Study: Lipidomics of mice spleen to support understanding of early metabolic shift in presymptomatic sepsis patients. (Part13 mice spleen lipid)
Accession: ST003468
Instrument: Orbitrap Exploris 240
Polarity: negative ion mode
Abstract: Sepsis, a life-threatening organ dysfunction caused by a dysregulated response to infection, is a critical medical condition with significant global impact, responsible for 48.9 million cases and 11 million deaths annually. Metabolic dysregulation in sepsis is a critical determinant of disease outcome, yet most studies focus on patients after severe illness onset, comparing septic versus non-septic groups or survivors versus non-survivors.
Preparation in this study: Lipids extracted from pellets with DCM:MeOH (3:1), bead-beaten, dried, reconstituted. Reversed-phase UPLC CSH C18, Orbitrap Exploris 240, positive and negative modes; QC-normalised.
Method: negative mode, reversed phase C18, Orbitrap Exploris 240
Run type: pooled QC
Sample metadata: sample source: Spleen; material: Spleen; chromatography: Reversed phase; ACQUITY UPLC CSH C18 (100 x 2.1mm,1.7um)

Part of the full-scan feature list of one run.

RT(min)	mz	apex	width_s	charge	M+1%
4.48	755.961	7.6e5	6	1	54
4.48	729.024	7.0e5	6	1	61
4.48	824.004	6.7e5	7	1	73
4.48	753.964	6.2e5	9	1	57
4.48	718.995	5.1e5	4	1	49
4.48	805.079	3.7e5	3	1	64
4.48	737.014	3.6e5	14	-	-
4.49	813.974	4.1e5	5	1	59
4.50	695.130	8.6e5	5	1	57
4.50	714.055	3.0e5	5	1	59
4.50	813.033	2.8e5	8	1	50
4.51	564.344	1.6e6	5	1	41
4.51	346.177	2.7e5	5	-	-
4.55	256.955	4.5e5	14	-	-
4.58	519.103	2.4e6	7	1	45
4.58	789.144	1.9e6	5	1	73
4.58	609.154	3.3e5	5	1	63
4.58	878.120	3.2e5	6	1	87
4.58	645.130	2.8e5	7	1	53
4.58	843.517	2.6e5	5	1	66
4.60	669.120	1.8e6	8	1	60
4.60	579.070	1.6e6	17	-	-
4.60	221.025	3.0e5	14	-	-
4.60	759.169	2.6e5	7	1	67
4.61	822.166	4.6e5	7	1	73
4.62	725.121	1.2e6	8	1	61
4.62	736.015	3.9e5	16	-	-
4.63	744.047	8.4e5	8	1	61
4.63	795.146	4.7e5	8	1	71
4.63	734.018	4.0e5	8	-	-
4.63	754.076	3.6e5	8	-	-
4.64	848.058	2.8e6	7	1	70
4.64	858.087	2.5e6	6	1	71
4.64	829.134	2.4e6	7	1	74
4.64	581.068	6.4e5	11	-	-
4.64	824.166	2.6e5	7	-	-
4.65	206.973	1.7e6	15	-	-
4.65	219.845	3.4e5	12	-	-
4.66	210.950	4.9e5	13	-	-
4.67	869.533	4.2e5	5	-	-
